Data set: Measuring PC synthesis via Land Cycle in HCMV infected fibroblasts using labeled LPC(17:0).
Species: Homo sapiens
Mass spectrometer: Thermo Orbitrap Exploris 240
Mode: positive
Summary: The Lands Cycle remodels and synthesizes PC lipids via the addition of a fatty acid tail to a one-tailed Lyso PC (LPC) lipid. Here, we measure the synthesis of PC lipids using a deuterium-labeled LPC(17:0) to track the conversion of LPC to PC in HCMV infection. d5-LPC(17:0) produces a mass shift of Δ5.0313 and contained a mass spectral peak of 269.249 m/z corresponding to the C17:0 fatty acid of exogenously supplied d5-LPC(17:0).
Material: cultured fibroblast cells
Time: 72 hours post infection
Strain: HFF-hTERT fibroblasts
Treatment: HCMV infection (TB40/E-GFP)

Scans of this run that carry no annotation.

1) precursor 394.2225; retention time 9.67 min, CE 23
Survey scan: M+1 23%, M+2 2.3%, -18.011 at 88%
61.0337  14%; 108.0144  15%; 110.1199  17%; 202.0777  100%; 203.1360  16%; 228.9658  30%; 235.8505  15%; 349.1864  17%

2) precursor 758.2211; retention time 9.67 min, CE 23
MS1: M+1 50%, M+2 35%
149.0449  10%; 167.0558  9%; 184.0733  91%; 202.0779  19%; 221.0844  28%; 225.0432  15%; 228.9632  10%; 239.0950  13%; 281.0511  47%; 295.1031  10%; 299.0615  100%; 299.0818  7%; 341.0185  14%; 355.0700  40%; 359.0286  32%; 415.0365  44%; 429.0886  67%; 503.1074  56%

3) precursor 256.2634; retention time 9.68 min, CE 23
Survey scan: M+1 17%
256.2632  100%

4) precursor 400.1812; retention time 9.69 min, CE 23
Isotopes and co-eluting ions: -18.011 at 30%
80.0008  2%; 81.0068  1%; 178.9642  1%; 202.0781  9%; 228.9611  3%; 334.0761  2%; 400.1811  100%

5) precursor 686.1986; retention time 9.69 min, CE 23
73.0469  11%; 202.0775  34%; 221.0848  9%; 223.0816  10%; 225.0434  9%; 239.0951  11%; 343.0155  12%; 355.0692  35%; 356.0710  18%; 357.0674  49%; 359.0280  13%; 360.0280  12%; 361.0267  35%; 429.0885  45%; 430.0888  40%; 431.0871  100%; 643.5891  8%; 686.2013  18%

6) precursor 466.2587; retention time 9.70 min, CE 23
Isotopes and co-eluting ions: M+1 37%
90.0630  18%; 202.0778  100%; 203.0801  17%; 208.1672  15%; 228.9684  34%; 244.2675  16%; 269.7700  18%; 295.2133  17%; 417.9800  18%

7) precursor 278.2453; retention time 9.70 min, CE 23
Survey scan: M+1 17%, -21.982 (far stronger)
127.9315  12%; 202.0780  56%; 278.2454  100%

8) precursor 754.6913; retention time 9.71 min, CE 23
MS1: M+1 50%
102.1275  100%; 114.8936  13%; 184.0738  30%; 208.9101  13%; 228.9666  18%; 363.2895  27%; 391.3208  17%; 392.2935  15%; 563.7664  12%

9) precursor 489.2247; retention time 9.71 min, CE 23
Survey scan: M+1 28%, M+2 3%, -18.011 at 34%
88.9780  1%; 218.9776  1%; 230.8833  1%; 283.1824  1%; 309.7756  1%; 377.1881  2%; 400.9861  1%; 433.2518  2%; 489.2254  100%

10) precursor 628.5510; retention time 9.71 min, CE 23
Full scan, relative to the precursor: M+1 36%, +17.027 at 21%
97.9823  83%; 111.9908  80%; 208.0068  88%; 221.1391  100%; 368.2898  97%; 395.3754  96%; 447.2712  90%

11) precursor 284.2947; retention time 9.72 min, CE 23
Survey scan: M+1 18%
284.2945  100%

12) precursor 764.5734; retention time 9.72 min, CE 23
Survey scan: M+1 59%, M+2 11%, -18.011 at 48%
102.1277  100%; 184.0732  45%; 228.9674  5%; 387.2892  8%; 551.3262  4%; 607.3919  14%; 663.4524  25%

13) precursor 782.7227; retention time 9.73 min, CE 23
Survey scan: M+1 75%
83.0740  11%; 89.9227  9%; 102.1277  100%; 183.9560  11%; 184.0731  56%; 207.2251  9%; 228.9711  16%; 419.9979  11%; 433.8908  11%; 597.5687  11%; 599.4996  22%; 723.4902  53%

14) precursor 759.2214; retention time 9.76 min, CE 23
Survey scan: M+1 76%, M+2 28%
149.0451  13%; 184.0733  100%; 221.0848  13%; 239.0956  10%; 281.0522  14%; 282.0522  10%; 299.0616  39%; 300.0622  24%; 355.0703  21%; 356.0714  11%; 359.0289  16%; 360.0298  10%; 415.0362  17%; 416.0364  20%; 429.0892  19%; 430.0898  23%; 503.1071  13%; 504.1080  24%

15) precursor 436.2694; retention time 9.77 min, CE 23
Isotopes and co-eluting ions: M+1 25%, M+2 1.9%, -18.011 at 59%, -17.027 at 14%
52.9656  40%; 86.9272  38%; 115.9191  40%; 228.9671  100%; 228.9805  43%; 290.6823  48%

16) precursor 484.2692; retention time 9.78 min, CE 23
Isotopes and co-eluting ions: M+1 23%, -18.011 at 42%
89.0594  5%; 107.9666  6%; 109.9072  5%; 129.1151  6%; 133.0860  7%; 147.8236  5%; 172.2075  6%; 228.9656  10%; 253.9393  5%; 399.1791  10%; 405.2023  4%; 439.1300  5%; 467.3590  8%; 484.2745  100%

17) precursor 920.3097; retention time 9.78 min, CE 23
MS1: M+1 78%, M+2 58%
121.8708  6%; 149.0452  17%; 167.0552  9%; 202.0892  10%; 221.0843  95%; 225.0425  37%; 239.0947  57%; 281.0513  19%; 295.1030  100%; 299.0616  30%; 313.1142  11%; 355.0705  12%; 369.1216  68%; 418.4007  6%; 553.1203  5%; 712.5277  7%; 757.0239  6%; 861.6370  9%

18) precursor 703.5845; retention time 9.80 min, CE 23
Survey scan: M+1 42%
184.0733  1%; 703.5834  100%

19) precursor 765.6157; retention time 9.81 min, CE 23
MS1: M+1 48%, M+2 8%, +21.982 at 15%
102.1277  13%; 184.0733  100%; 765.6197  25%

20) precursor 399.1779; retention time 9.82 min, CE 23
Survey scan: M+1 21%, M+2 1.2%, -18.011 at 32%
57.0699  1%; 81.0697  1%; 116.1069  1%; 127.1116  1%; 134.1178  2%; 228.9662  1%; 380.3525  1%; 381.3546  1%; 399.1775  100%

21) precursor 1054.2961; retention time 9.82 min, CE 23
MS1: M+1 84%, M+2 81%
149.0448  12%; 167.0555  6%; 221.0843  34%; 225.0432  14%; 239.0949  20%; 281.0508  26%; 295.1031  13%; 299.0616  48%; 341.0180  11%; 355.0699  100%; 359.0283  24%; 369.1225  7%; 415.0368  20%; 429.0887  42%; 503.1071  16%

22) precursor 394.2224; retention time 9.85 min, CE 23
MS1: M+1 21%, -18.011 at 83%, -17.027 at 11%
62.9192  98%; 90.0819  83%; 107.8920  84%; 175.8126  100%; 191.9417  88%; 236.0590  88%; 246.1556  97%; 255.2989  85%; 260.0649  93%; 261.1706  86%; 292.1323  81%; 321.7697  90%; 330.2755  90%

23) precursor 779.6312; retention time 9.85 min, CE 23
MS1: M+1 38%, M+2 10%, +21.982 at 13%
184.0733  100%; 779.6306  30%

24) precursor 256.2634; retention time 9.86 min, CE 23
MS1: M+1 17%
256.2631  100%

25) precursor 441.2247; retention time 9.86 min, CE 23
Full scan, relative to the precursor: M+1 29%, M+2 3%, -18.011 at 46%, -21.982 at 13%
86.8976  1%; 145.8892  1%; 159.9852  1%; 182.8023  1%; 202.0659  1%; 208.1111  1%; 212.0725  1%; 217.8771  1%; 228.9658  1%; 325.8793  1%; 416.6596  1%; 441.2244  100%

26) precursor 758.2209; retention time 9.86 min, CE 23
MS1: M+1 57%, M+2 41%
149.0452  14%; 167.0555  7%; 184.0735  86%; 202.0893  8%; 221.0840  22%; 225.0437  8%; 239.0954  16%; 281.0511  48%; 295.1027  8%; 299.0616  100%; 299.0818  7%; 341.0180  18%; 355.0702  51%; 359.0287  30%; 415.0364  42%; 429.0886  70%; 503.1068  55%; 758.2219  10%

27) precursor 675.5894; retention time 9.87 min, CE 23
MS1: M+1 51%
75.8807  80%; 81.9634  87%; 98.1330  84%; 102.9157  87%; 120.1249  86%; 136.1645  79%; 138.0385  93%; 345.2933  86%; 505.5729  100%; 525.1465  81%

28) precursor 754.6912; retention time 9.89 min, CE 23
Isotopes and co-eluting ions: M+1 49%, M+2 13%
102.1277  100%; 149.1338  17%; 184.0735  83%; 228.9868  18%; 280.0907  20%; 363.2888  82%; 391.3214  27%; 392.2934  28%; 410.3491  21%; 440.7835  23%; 456.9274  24%; 501.2405  20%; 616.4507  21%

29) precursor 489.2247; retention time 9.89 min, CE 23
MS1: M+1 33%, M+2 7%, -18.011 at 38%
69.0235  1%; 74.0770  1%; 112.9401  1%; 176.1628  1%; 202.0893  2%; 212.8422  1%; 219.9738  1%; 226.7409  1%; 270.0832  1%; 377.1883  2%; 433.2495  2%; 489.2250  100%

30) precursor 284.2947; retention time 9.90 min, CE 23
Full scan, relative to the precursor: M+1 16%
284.2943  100%

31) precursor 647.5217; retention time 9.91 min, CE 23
441.2915  100%

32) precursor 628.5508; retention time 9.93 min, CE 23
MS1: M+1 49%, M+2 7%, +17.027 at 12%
90.0968  14%; 202.0781  100%; 228.9708  25%; 262.2526  22%; 415.2538  16%; 534.7736  16%; 610.5914  79%

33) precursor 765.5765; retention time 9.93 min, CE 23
102.1278  15%; 184.0734  100%; 202.0779  5%; 664.4546  4%

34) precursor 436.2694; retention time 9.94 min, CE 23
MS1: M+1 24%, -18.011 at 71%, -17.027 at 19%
58.9712  20%; 61.9739  18%; 63.9490  21%; 202.0776  100%; 205.2394  19%; 228.9710  29%; 307.8302  21%

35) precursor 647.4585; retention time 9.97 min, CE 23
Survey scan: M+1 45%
441.2920  1%; 647.4587  100%

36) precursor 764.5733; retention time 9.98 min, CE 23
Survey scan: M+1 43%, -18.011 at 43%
102.1277  15%; 184.0733  100%; 664.4543  5%

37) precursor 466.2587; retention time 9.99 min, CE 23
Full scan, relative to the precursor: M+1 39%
50.0393  87%; 200.0670  97%; 228.9659  100%; 268.7136  96%; 413.7674  90%

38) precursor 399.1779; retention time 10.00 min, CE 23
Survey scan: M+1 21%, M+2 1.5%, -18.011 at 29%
57.0698  1%; 116.1070  1%; 127.1115  1%; 134.1177  2%; 155.1430  1%; 380.3517  1%; 381.3554  1%; 399.1775  100%

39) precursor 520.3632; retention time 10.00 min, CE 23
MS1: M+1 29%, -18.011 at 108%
77.9280  33%; 79.0943  31%; 85.0418  31%; 224.2365  33%; 228.9635  100%; 291.1598  34%; 349.3481  38%

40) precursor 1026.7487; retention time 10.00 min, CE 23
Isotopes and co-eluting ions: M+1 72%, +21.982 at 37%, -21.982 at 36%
164.0084  5%; 202.0659  9%; 227.2267  5%; 296.9412  4%; 472.5247  4%; 541.1189  4%; 660.1804  4%; 727.4641  29%; 753.6823  4%; 768.4875  5%; 769.4957  16%; 770.5057  100%; 784.5204  10%; 798.5369  12%; 839.5450  4%

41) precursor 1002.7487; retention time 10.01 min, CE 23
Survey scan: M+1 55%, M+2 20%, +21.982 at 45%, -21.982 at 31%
164.0085  7%; 605.4899  5%; 703.4661  29%; 746.5082  100%; 760.5217  10%; 774.5388  13%

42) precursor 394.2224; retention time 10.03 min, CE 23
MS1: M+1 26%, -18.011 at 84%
144.8207  62%; 160.9846  61%; 218.0324  66%; 228.9670  100%; 355.6610  60%

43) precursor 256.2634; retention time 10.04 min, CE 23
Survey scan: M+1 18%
256.2632  100%

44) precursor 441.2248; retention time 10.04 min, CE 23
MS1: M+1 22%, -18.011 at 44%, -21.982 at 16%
91.1204  1%; 113.9523  1%; 126.0851  1%; 128.0329  1%; 170.7960  1%; 202.0659  1%; 228.9657  1%; 240.1280  1%; 441.2243  100%

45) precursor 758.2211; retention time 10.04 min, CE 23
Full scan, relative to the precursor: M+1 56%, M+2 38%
149.0450  15%; 167.0558  9%; 184.0733  75%; 202.0893  10%; 221.0842  26%; 225.0428  9%; 228.9691  8%; 239.0951  15%; 281.0509  70%; 283.0276  6%; 295.1038  12%; 299.0615  100%; 341.0183  17%; 355.0696  54%; 359.0282  34%; 415.0362  54%; 429.0880  74%; 503.1064  60%

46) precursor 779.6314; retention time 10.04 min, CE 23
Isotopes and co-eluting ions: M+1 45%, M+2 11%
184.0733  100%; 779.6296  25%

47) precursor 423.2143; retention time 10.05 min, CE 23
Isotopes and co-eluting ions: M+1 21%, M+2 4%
54.9938  1%; 89.0597  2%; 124.8331  1%; 228.9622  1%; 319.0559  1%; 324.2314  1%; 351.9203  1%; 423.2138  100%

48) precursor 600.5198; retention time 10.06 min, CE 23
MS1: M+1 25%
99.0666  74%; 133.0859  100%; 147.1911  81%; 187.8316  77%; 317.3252  83%; 336.0676  80%; 415.2535  95%; 475.2921  79%

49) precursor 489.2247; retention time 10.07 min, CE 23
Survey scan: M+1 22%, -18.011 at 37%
57.0167  1%; 98.9649  1%; 175.0996  1%; 202.0893  2%; 234.0299  1%; 377.1874  2%; 432.0430  1%; 433.2519  2%; 489.2254  100%

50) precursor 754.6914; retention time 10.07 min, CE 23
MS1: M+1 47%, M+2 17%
102.1279  98%; 105.0799  32%; 157.0345  43%; 174.8080  32%; 184.0734  100%; 202.0892  53%; 228.9611  60%; 228.9738  43%; 363.2880  37%; 409.1007  30%; 471.3655  30%; 499.7696  36%; 598.2287  30%; 613.5140  34%

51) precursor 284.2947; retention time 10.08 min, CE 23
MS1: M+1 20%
284.2944  100%

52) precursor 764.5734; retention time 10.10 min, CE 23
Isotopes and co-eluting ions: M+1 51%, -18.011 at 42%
102.1277  100%; 184.0733  35%; 387.2884  16%; 551.3295  4%; 607.3901  20%; 663.4518  21%

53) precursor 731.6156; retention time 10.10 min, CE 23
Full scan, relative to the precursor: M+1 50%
184.0734  3%; 731.6146  100%

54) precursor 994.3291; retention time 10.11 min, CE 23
149.0452  21%; 184.0739  19%; 202.0893  18%; 205.7971  11%; 221.0847  100%; 222.0857  14%; 225.0422  45%; 239.0951  63%; 240.0959  15%; 281.0508  22%; 295.1031  68%; 296.1049  31%; 299.0618  30%; 300.0633  15%; 369.1205  47%; 370.1233  36%; 563.8188  12%; 638.7401  11%

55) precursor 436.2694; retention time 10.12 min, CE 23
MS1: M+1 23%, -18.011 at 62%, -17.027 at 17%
77.1081  43%; 228.9627  100%; 354.9606  48%; 368.8308  50%; 374.1626  43%

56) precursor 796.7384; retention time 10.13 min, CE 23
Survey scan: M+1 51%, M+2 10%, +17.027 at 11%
88.1121  100%; 123.1376  21%; 157.8576  21%; 184.0736  85%; 202.0892  46%; 229.9031  22%; 240.2319  27%; 737.5100  49%

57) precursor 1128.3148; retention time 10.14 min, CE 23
149.0449  14%; 221.0843  40%; 222.0849  11%; 225.0426  22%; 239.0951  26%; 281.0510  27%; 295.1029  17%; 299.0617  42%; 300.0624  13%; 341.0182  14%; 355.0700  100%; 356.0704  49%; 359.0284  30%; 360.0284  11%; 415.0372  19%; 416.0374  9%; 429.0886  65%; 430.0890  32%

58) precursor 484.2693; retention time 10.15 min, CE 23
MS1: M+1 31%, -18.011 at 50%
89.0599  9%; 133.0861  9%; 181.0562  5%; 187.9706  4%; 212.9965  5%; 228.9611  5%; 384.3380  4%; 399.1779  12%; 467.3596  10%; 484.2747  100%

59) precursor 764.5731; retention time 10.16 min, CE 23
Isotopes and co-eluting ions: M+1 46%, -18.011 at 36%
102.1277  16%; 184.0733  100%; 664.4570  4%

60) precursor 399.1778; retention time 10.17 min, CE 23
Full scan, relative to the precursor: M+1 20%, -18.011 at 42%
57.0700  1%; 81.0698  1%; 116.1069  1%; 134.1173  2%; 380.3521  1%; 381.3552  1%; 399.1776  100%

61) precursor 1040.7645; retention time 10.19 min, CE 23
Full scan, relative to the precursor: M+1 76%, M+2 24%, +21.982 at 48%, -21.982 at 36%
164.0085  4%; 202.0783  8%; 643.5062  6%; 741.4818  33%; 783.5108  8%; 784.5231  100%; 785.5253  6%; 798.5400  4%

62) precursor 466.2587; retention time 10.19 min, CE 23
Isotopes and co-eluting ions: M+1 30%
50.0077  18%; 202.0781  100%; 228.9702  37%; 300.1059  21%; 315.8779  18%; 345.1431  20%

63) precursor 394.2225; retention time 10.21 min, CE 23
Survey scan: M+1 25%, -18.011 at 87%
157.9263  24%; 173.7867  24%; 178.8378  22%; 202.0780  100%; 203.0820  40%; 216.9131  21%; 228.9664  53%

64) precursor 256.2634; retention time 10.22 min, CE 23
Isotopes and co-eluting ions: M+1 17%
256.2632  100%

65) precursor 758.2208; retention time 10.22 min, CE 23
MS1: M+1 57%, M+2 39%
149.0453  15%; 167.0554  10%; 184.0735  59%; 202.0773  22%; 221.0848  13%; 225.0430  9%; 228.9671  5%; 239.0950  14%; 281.0511  52%; 295.1036  10%; 299.0619  100%; 341.0188  16%; 355.0706  52%; 359.0278  28%; 415.0369  47%; 429.0885  63%; 503.1075  67%; 758.2243  9%

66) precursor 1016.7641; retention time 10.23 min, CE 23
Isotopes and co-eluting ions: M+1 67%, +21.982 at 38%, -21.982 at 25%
164.0083  7%; 619.5050  5%; 717.4818  30%; 760.5236  100%; 761.5275  4%

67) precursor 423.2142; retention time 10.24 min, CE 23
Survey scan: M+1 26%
52.9668  1%; 57.0366  1%; 89.0597  2%; 189.0313  1%; 228.9647  1%; 423.2140  100%

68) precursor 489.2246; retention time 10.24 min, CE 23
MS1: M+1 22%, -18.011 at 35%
53.9674  1%; 85.9054  1%; 90.8932  1%; 123.1070  1%; 166.2005  1%; 198.9390  1%; 202.0892  2%; 228.9602  1%; 228.9725  1%; 233.2048  1%; 266.7284  1%; 377.1885  2%; 400.9865  1%; 418.9935  1%; 433.2514  4%; 489.2256  100%

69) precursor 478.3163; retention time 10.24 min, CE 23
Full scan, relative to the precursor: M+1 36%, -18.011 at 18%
56.2398  92%; 58.8201  92%; 76.2475  95%; 78.3510  91%; 88.9253  87%; 114.2874  96%; 174.3678  100%; 372.4532  98%; 443.8436  92%

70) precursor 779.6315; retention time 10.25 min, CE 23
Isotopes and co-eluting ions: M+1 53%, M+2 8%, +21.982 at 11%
184.0733  100%; 779.6298  28%

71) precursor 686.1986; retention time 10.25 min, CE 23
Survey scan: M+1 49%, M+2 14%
221.0840  16%; 239.0946  14%; 281.0501  7%; 295.1040  7%; 341.0181  12%; 343.0157  9%; 355.0703  27%; 356.0708  17%; 357.0686  40%; 359.0278  15%; 360.0298  13%; 361.0255  30%; 429.0894  35%; 430.0890  33%; 431.0867  100%; 477.0026  7%; 643.5883  10%; 686.2000  21%

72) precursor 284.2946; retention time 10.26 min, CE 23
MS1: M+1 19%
284.2946  100%

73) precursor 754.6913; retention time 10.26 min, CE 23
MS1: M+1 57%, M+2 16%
102.1279  93%; 123.1333  21%; 125.0049  21%; 127.8660  25%; 128.8706  22%; 135.0741  22%; 179.1433  24%; 184.0733  100%; 202.0891  50%; 212.0642  25%; 228.9635  30%; 285.1213  23%; 363.2900  80%

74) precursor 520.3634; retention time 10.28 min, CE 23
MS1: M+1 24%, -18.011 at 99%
103.8867  90%; 110.0767  88%; 130.9656  100%; 197.9765  92%; 199.9558  92%; 252.0888  90%; 288.3007  92%; 320.8156  99%; 336.3573  96%; 505.3570  96%
